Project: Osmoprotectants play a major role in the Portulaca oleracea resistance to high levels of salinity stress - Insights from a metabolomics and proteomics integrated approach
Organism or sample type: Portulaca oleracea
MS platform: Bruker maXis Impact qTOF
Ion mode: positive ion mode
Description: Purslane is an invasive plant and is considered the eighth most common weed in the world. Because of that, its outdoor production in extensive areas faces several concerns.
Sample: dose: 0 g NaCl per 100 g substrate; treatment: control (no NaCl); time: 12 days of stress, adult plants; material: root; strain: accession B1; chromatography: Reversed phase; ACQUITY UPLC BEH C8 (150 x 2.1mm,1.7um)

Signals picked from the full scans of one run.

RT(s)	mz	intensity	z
1002	984.9	1.8e3	-
1003	383.3	1.3e3	-
1003	367.1	1.2e3	-
1003	301.1	8.1e2	-
1003	307.2	2.1e3	-
1003	369.3	9.2e2	-
1003	777.9	8.2e2	-
1004	836.7	9.1e2	1
1004	875.7	9.0e2	-
1004	522.6	8.3e2	-
1004	871.7	2.3e3	1
1004	984.9	1.4e3	-
1004	687.6	1.2e3	1
1005	810.7	1.7e3	-
1005	954.7	1.1e3	-
1005	384.4	1.1e3	-
1005	1022.9	9.4e2	-
1005	817.3	9.2e2	-
1005	855.7	1.2e3	-
1005	815.7	1.0e3	-
1005	1006.8	9.0e2	-
1006	810.7	1.8e3	-
1006	959.9	1.2e3	-
1006	896.7	8.7e2	-
1006	710.7	1.1e3	-
1006	397.4	1.1e3	-
1006	836.7	1.0e3	-
1006	838.6	8.8e2	-
1007	383.4	2.1e3	-
1007	327.0	1.1e3	-
1007	1005.8	1.3e3	-
1008	984.9	1.3e3	1
1008	301.1	9.8e2	-
1008	841.7	8.2e2	-
1009	409.4	1.2e3	-
1009	810.7	2.0e3	-
1009	369.3	1.1e3	-
1009	700.8	1.1e3	-
1009	810.1	8.8e2	-
1010	984.9	1.5e3	1
